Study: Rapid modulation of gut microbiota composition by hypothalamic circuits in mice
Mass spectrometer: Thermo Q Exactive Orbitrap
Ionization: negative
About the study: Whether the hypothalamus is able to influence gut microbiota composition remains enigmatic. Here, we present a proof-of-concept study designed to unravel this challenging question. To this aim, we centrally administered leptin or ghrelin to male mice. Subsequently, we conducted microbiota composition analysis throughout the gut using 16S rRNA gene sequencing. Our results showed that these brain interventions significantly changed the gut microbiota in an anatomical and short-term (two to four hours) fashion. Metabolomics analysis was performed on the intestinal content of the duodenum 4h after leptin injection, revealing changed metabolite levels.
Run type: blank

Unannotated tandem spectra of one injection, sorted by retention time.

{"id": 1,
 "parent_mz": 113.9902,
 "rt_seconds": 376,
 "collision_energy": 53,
 "ms2": [[68.993, 21], [68.996, 100], [70.000, 96], [91.991, 24]]}

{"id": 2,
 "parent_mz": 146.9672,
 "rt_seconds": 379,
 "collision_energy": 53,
 "ms2": [[61.988, 100]]}

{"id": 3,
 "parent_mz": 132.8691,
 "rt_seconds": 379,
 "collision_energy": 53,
 "ms2": [[68.996, 52], [85.941, 2], [91.991, 6], [108.054, 3], [112.987, 9], [132.869, 100]]}

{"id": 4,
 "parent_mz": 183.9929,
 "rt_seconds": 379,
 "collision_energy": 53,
 "ms2": [[64.066, 3], [68.996, 100], [69.999, 48], [76.984, 3], [108.066, 3], [112.987, 8], [113.990, 22], [137.907, 7]]}

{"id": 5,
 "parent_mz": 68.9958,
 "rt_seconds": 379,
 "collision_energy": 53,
 "ms2": [[56.479, 92], [57.915, 98], [58.375, 100]]}

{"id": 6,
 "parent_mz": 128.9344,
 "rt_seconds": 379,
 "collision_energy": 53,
 "ms2": [[53.676, 14], [84.944, 100], [91.991, 23], [121.303, 16], [125.238, 14]]}

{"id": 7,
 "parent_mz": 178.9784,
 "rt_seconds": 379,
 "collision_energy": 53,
 "ms2": [[50.754, 7], [51.675, 7], [59.035, 7], [70.520, 9], [71.152, 9], [84.991, 100], [88.811, 9], [128.659, 9], [138.927, 9]]}

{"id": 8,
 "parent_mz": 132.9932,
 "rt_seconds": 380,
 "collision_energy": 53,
 "ms2": [[68.996, 100], [86.995, 7], [109.859, 6], [112.987, 17]]}

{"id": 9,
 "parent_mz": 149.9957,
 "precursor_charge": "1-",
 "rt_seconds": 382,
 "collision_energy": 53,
 "ms2": [[91.990, 15], [106.006, 39], [128.079, 15], [149.996, 100]]}

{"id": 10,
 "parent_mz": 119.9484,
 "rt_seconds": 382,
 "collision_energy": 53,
 "ms2": [[61.988, 100], [69.968, 1], [91.992, 2]]}

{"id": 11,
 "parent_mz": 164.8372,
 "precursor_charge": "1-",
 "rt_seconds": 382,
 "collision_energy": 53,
 "ms2": [[51.905, 7], [54.973, 8], [61.989, 40], [96.046, 9], [96.961, 9], [122.894, 10], [135.170, 10], [164.837, 100]]}

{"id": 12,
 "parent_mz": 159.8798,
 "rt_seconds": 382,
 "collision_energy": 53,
 "ms2": [[61.988, 100], [120.961, 8], [141.870, 54], [159.880, 33]]}

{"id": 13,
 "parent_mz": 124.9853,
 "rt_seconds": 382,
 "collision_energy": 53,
 "ms2": [[61.988, 100], [64.048, 3], [121.983, 3]]}

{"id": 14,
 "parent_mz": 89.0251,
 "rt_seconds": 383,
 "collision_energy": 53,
 "ms2": [[60.993, 14], [64.349, 13], [87.214, 14], [89.025, 100]]}

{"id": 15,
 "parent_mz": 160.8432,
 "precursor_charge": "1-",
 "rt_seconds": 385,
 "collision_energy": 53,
 "ms2": [[51.191, 3], [52.133, 3], [81.859, 4], [92.476, 5], [125.349, 4], [125.434, 3], [133.272, 4], [160.844, 100]]}

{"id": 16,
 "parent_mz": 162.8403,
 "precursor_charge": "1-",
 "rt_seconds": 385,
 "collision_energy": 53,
 "ms2": [[61.988, 100], [67.888, 2], [91.990, 5], [116.923, 3], [118.994, 5], [162.841, 61]]}

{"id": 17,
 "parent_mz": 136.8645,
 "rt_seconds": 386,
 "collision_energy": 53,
 "ms2": [[65.999, 12], [91.992, 11], [93.036, 10], [94.035, 7], [136.864, 100]]}

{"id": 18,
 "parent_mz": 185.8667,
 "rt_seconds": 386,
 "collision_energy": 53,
 "ms2": [[61.988, 100], [91.992, 17], [139.874, 52], [139.904, 14], [157.885, 39]]}

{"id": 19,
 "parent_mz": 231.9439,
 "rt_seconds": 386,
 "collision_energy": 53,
 "ms2": [[57.034, 2], [61.988, 100], [84.939, 3], [99.927, 21], [115.923, 3], [116.906, 2], [116.930, 3], [136.863, 2], [146.968, 6], [187.943, 3], [223.888, 2]]}

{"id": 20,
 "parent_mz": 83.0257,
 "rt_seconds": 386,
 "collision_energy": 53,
 "ms2": [[55.566, 8], [65.727, 6], [78.689, 7], [83.026, 100]]}

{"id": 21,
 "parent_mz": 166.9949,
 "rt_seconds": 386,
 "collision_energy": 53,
 "ms2": [[68.996, 100], [69.009, 15], [78.024, 15], [80.015, 15], [91.991, 24], [132.869, 24], [142.109, 17]]}

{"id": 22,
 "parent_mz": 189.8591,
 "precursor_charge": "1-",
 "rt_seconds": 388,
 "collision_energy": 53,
 "ms2": [[61.988, 100], [125.152, 1], [143.867, 58], [161.877, 35], [189.859, 5]]}

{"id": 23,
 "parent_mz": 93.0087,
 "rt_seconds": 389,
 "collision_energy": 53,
 "ms2": [[64.007, 19], [65.015, 82], [65.999, 33], [93.010, 100]]}

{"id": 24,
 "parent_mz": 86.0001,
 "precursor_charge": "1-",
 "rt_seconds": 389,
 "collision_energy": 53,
 "ms2": [[50.836, 4], [54.838, 4], [62.753, 5], [75.378, 5], [86.000, 100]]}

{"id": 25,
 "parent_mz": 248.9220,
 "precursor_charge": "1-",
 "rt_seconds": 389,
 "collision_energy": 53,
 "ms2": [[61.988, 34], [83.957, 6], [84.940, 9], [91.989, 7], [99.927, 100], [100.935, 5], [104.848, 5], [115.922, 9], [163.977, 7]]}

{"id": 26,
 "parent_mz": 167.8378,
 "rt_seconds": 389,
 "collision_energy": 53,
 "ms2": [[66.010, 10], [91.988, 9], [91.993, 15], [132.869, 100], [136.172, 9]]}

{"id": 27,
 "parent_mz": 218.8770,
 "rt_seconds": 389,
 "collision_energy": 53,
 "ms2": [[61.988, 100], [66.010, 5], [68.996, 10], [91.993, 5], [92.008, 4], [101.906, 4], [154.949, 39], [172.885, 8], [172.960, 7], [184.083, 4], [190.077, 4]]}

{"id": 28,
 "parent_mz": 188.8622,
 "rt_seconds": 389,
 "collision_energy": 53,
 "ms2": [[61.988, 100], [81.327, 6], [117.192, 6], [121.411, 7], [125.793, 8], [136.351, 7], [142.870, 23], [160.880, 8]]}

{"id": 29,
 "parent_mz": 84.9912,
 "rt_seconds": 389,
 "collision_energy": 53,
 "ms2": [[63.807, 11], [65.174, 11], [66.789, 11], [70.025, 12], [84.991, 100]]}

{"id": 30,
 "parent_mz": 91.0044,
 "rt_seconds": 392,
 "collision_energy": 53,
 "ms2": [[53.431, 74], [57.176, 70], [60.231, 86], [80.474, 81], [85.528, 100]]}

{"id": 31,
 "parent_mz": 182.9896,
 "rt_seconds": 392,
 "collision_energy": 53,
 "ms2": [[68.996, 100], [112.987, 29]]}

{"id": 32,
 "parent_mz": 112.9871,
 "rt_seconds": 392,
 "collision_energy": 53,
 "ms2": [[68.996, 100], [112.987, 5]]}

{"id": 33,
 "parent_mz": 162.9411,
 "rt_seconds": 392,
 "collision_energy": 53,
 "ms2": [[61.988, 100], [91.989, 4], [91.994, 3], [118.994, 6]]}

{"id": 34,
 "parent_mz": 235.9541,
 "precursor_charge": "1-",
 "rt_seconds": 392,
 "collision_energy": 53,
 "ms2": [[61.988, 100], [91.992, 9], [134.835, 3], [173.989, 3]]}

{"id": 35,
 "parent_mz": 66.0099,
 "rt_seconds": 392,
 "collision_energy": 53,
 "ms2": [[57.557, 1], [58.658, 1], [66.010, 100]]}

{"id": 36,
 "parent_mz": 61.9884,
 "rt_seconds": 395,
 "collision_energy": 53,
 "ms2": [[61.988, 100]]}

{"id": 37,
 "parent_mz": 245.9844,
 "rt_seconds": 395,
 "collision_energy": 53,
 "ms2": [[61.988, 100], [68.996, 1]]}

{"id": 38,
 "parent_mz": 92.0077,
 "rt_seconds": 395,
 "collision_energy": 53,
 "ms2": [[52.253, 65], [57.186, 67], [60.428, 83], [64.854, 74], [72.043, 87], [73.867, 85], [89.828, 100]]}

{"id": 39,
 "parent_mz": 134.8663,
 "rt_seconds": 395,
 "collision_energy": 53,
 "ms2": [[61.988, 2], [91.990, 4], [99.927, 4], [134.867, 100]]}

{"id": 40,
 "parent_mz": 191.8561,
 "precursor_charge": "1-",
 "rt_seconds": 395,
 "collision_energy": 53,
 "ms2": [[61.988, 100], [63.993, 5], [75.023, 3], [91.991, 10], [92.999, 4], [115.001, 3], [145.067, 4], [145.864, 46], [163.874, 23], [191.857, 7]]}

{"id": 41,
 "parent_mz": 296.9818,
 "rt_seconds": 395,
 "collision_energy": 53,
 "ms2": [[51.916, 4], [61.988, 7], [68.996, 100], [79.958, 10], [91.991, 10], [105.848, 4], [112.987, 11], [119.052, 8], [160.850, 4], [180.808, 4], [183.014, 14]]}

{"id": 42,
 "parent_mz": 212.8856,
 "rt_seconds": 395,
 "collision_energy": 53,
 "ms2": [[57.896, 9], [61.988, 100], [91.991, 28], [93.953, 10], [116.038, 10], [120.900, 89], [154.854, 11], [184.904, 19]]}

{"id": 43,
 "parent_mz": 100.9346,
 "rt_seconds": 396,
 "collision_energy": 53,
 "ms2": [[59.213, 55], [61.824, 56], [76.838, 68], [83.122, 54], [96.936, 56], [100.935, 100]]}

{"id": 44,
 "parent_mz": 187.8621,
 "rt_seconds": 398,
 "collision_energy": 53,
 "ms2": [[61.988, 100], [91.991, 1], [141.870, 66], [159.880, 40], [187.862, 6]]}

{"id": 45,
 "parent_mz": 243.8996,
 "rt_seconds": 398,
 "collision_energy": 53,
 "ms2": [[61.988, 100], [89.926, 3], [197.908, 3], [243.900, 4]]}

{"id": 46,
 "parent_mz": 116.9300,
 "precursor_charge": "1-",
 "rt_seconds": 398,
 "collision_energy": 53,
 "ms2": [[73.030, 2], [90.011, 2], [91.991, 3], [99.927, 100], [114.052, 1], [116.930, 56]]}

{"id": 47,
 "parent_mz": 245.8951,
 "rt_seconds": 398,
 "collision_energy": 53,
 "ms2": [[61.988, 100], [68.996, 1]]}

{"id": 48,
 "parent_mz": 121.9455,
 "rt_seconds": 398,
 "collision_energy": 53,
 "ms2": [[55.709, 3], [61.988, 100], [72.775, 2], [74.212, 3], [79.169, 4], [83.458, 3], [91.993, 5], [110.901, 3]]}

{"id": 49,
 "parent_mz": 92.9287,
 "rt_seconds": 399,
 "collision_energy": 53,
 "ms2": [[64.007, 46], [65.015, 100], [65.999, 58], [66.010, 24], [75.899, 21], [92.929, 69]]}

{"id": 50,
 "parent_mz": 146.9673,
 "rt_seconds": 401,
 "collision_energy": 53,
 "ms2": [[61.988, 100]]}

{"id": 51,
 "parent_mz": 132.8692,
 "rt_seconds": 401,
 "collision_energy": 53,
 "ms2": [[68.996, 39], [91.987, 3], [91.992, 5], [96.913, 2], [112.987, 5], [132.869, 100]]}
